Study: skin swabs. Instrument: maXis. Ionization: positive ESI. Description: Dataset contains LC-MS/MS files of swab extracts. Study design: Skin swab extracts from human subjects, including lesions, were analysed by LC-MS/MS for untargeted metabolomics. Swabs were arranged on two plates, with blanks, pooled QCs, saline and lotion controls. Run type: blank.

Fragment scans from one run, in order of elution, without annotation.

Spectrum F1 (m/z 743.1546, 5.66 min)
strong (>30%): 193.0494 385.0943 577.1340
medium (5-30%): 133.0861 149.0231 194.0556 314.2672 341.0732 367.2241 386.0883 402.3200 534.3586 725.1553 728.5134 729.5077
weak (<5%): 153.0874 220.1524 387.0969 578.1409 578.4353 740.4534 740.5612

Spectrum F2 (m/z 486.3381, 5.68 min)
strong (>30%): 486.3397
medium (5-30%): 143.1062 215.1660 467.3270 484.3859
weak (<5%): 86.0665 93.0718 107.0830 133.1052 141.0873 147.0981 170.0807 171.1039 217.1942 247.1743 268.8270 278.2203 283.1844 393.2722 395.2857 445.1953 469.3439

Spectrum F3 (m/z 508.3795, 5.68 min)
strong (>30%): 314.2686 508.3806
medium (5-30%): 174.1037 177.1072 204.1945 211.2156 248.1408 265.1579 277.0996 315.2044 315.2698 334.1655 339.2602 343.1829 368.2376 378.6563 402.3276 425.2322 427.2949 447.3427 492.3167 505.7862

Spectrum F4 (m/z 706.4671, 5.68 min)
strong (>30%): 706.4688
medium (5-30%): 101.0625 133.0847 147.1001 248.1722 253.1989 293.2078 295.2214 314.2759 324.1406 359.1564 373.1655 389.2346 393.2060 667.3171 668.3468 669.3799 702.9512 703.4435 704.3866 704.4496 704.5085

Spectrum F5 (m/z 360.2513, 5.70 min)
strong (>30%): 212.2388 255.2413 256.2243 318.3030
medium (5-30%): 87.0540 163.0761 173.0878 187.1123 213.1268 213.2474 251.0833 252.2384 254.9618 257.2247 301.2141 315.1984 317.2184 317.8993 319.2318 325.1249 348.2179 360.2557

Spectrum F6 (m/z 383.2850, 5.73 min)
strong (>30%): 194.1050 207.0574 322.1627 340.2988 341.2150 343.2191 349.1730 360.2196 366.2436 381.2418 383.2860
medium (5-30%): 171.1130 233.0152 248.1653 291.2201 293.1443 304.1560 315.1957 325.2174 342.2031 344.2396 347.1401

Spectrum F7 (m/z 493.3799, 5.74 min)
strong (>30%): 255.2447 450.3813 493.3857
medium (5-30%): 133.0882 212.2342 256.2472 451.3839
weak (<5%): 89.0647 140.0947 175.0605 177.1165 213.2380 256.2258 284.2035 313.0803 400.8902 449.2310 449.3612 454.2162 476.4059 489.2794 491.5909

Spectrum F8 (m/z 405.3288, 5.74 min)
strong (>30%): 255.2440 362.3276 405.3325
medium (5-30%): 133.0909 173.0988 212.2364 213.2361 256.2441 344.1216 363.3296 388.3063
weak (<5%): 91.0492 134.0833 341.1401 344.3117 387.2515 388.1979 389.3202

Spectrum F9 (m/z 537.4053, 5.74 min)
strong (>30%): 212.2415 255.2430 494.4098 537.4131
medium (5-30%): 256.2506 450.3811 495.4165
weak (<5%): 85.0633 101.0944 133.0863 143.1084 228.1238 238.2174 247.1656 297.0703 350.1833 493.3817 495.3088 496.3385 496.4180 520.3964 531.3132

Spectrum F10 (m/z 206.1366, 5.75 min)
strong (>30%): 103.0744 170.0108 170.1180 188.1304 204.1377

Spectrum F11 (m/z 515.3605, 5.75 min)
strong (>30%): 472.3605
medium (5-30%): 145.1066 149.0315 153.1033 182.1227 201.1129 217.1068 233.0650 233.1322 240.2238 261.1252 265.1643 266.1283 272.1575 301.1816 325.2378 348.2467 358.1710 361.1945 472.3159 473.3647 495.3057

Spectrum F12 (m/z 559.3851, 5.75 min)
strong (>30%): 133.0857 516.3893
medium (5-30%): 87.0465 89.0600 107.0728 123.0836 145.1083 151.1499 191.1261 246.0498 305.1526 333.7109 338.7479 349.1657 411.7375 446.7916 499.3503 517.3942 549.8705 556.3774 556.4105 557.0930

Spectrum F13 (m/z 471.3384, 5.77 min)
strong (>30%): 471.3393
medium (5-30%): 428.3387
weak (<5%): 83.0872 95.0844 123.0793 187.1511 189.1622 191.1173 206.1423 222.1550 263.1849 263.2158 349.2964 366.2198 407.2837 429.2134 431.1304 453.3010 453.3317 455.3211 456.3256 469.3232

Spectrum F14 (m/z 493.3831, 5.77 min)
strong (>30%): 255.2455 450.3792 493.3874
medium (5-30%): 116.0814 117.0953 125.0928 133.0842 193.0465 212.2401 240.2368 252.2333 256.2433 281.1478 284.2324 316.2708 342.2225 406.3433 439.3571 451.3803 475.7144 476.3521 491.3290

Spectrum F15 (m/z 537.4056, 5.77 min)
strong (>30%): 103.0752 133.0839 147.0974 174.1210 177.1105 178.1110 191.0888 219.1006 219.1308 239.1498 255.2408 327.2012 334.2444 385.1550 408.7204 417.2263 453.8092 495.3330 520.0866 520.4395 521.3340 522.3972

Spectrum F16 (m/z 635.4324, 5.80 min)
strong (>30%): 635.4349
medium (5-30%): 133.0855 446.3495
weak (<5%): 173.0196 199.0892 238.1670 283.1794 291.2395 309.1841 317.2073 319.2249 337.1873 337.2400 341.0581 369.1662 525.2938 590.4102 632.3914 633.2604 633.3016 633.3759 633.4492

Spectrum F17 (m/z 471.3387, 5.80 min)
strong (>30%): 471.3347
medium (5-30%): 119.0475 141.0920 145.1205 149.0202 163.1446 168.1092 193.1603 228.1246 277.1092 282.1743 289.1848 337.3000 346.2917 374.2585 405.3081 412.2832 425.3008 428.3207 453.2870 469.2928 469.3384

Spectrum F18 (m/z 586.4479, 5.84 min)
strong (>30%): 586.4551
medium (5-30%): 89.0608 99.0462 109.0732 133.0846 171.1764 177.1147 187.1093 193.0564 197.1397 226.2132 234.1378 337.2561 388.2069 388.7203 472.3601 516.3849 522.2653 523.2842 544.3851 583.3750 584.4426

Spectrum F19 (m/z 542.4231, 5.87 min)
strong (>30%): 501.3228 502.3246 542.4267
medium (5-30%): 111.0793 121.1029 133.0865 187.1493 188.1474 241.1934 395.2915 401.2789 409.3116 410.3133 413.2979 414.3055 419.2937 455.2766 455.3158 456.3156 503.3223 525.4030 526.4039

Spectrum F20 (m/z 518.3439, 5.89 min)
strong (>30%): 89.0607 409.3118 501.3226
medium (5-30%): 127.1499 133.0867 147.0867 187.1494 205.1033 217.1989 221.1558 311.2816 369.1836 395.3063 413.3037 455.3265 459.3074 479.2844 502.3123 502.3442 515.3677 516.2969 516.4136

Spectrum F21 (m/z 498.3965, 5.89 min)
strong (>30%): 187.1489 409.3134 413.3083 437.3086 455.3155 481.3793 498.3971
medium (5-30%): 89.0617 149.1305 159.1180 161.1333 189.1657 207.1384 221.1502 229.2164 235.1746 367.2968 395.2983 419.2982 456.3301 482.3734 483.3104

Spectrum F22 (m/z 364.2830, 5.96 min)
strong (>30%): 319.2316 320.2328
medium (5-30%): 133.9696 163.1463 203.1408 203.1823 212.9696 232.1364 247.1655 256.2150 257.2264 303.2192 324.7263 336.2493 337.2162 343.1884 349.3034 362.2390 362.2717 364.2870
weak (<5%): 212.2469 277.0838

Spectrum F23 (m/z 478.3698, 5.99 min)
strong (>30%): 240.2321 478.3742
medium (5-30%): 241.2350
weak (<5%): 212.2372 434.3483 450.3781

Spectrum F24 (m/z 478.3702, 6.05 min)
strong (>30%): 240.2325 478.3743
medium (5-30%): 212.2379 241.2349 434.3510 450.3797

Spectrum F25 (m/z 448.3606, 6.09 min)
strong (>30%): 254.2480
medium (5-30%): 255.2518 448.3636

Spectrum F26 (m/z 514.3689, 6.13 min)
strong (>30%): 512.4174 514.3693
medium (5-30%): 101.0775 115.0753 133.0817 144.0775 177.1107 207.7588 259.2329 261.1260 332.1931 392.3268 424.6758 425.3483 437.3351 468.3211 495.3941 496.3920 497.4020 511.3427 512.3568 512.7908

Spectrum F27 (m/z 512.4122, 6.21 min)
strong (>30%): 495.3918 496.3877 512.4172
medium (5-30%): 89.0552 131.1046 133.0841 149.0945 171.1778 184.1455 191.1276 215.2007 227.2019 229.2112 245.1861 254.2416 273.2418 287.2572 293.1992 321.2397 360.2563 403.2311 510.3452

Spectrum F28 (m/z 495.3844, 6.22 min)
strong (>30%): 227.2012 493.3136
medium (5-30%): 89.0585 103.0745 129.1309 133.0862 168.1273 177.1164 185.1877 191.1287 199.1297 221.1394 228.2076 229.2153 241.1121 261.1390 283.1765 311.2076 476.3540 478.3753
weak (<5%): 186.1937 228.1167

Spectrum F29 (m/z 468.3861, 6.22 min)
strong (>30%): 451.3611 452.3664 468.3877
medium (5-30%): 147.0944 161.1305 172.1767 177.1088 178.0187 191.1355 207.1561 223.0914 233.1934 256.2086 273.2448 287.2599 317.2094 406.2238 407.3313 425.3235 425.3651 449.2801 451.1974

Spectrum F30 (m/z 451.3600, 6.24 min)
strong (>30%): 227.2009
medium (5-30%): 103.0765 131.0709 133.0850 147.1012 177.1087 185.1859 205.1425 228.2043 229.2180 255.2488 273.2436 393.1445 449.2817 451.3655
weak (<5%): 215.2088 221.1371 253.1575 263.1815 317.2674 353.2301 449.3736
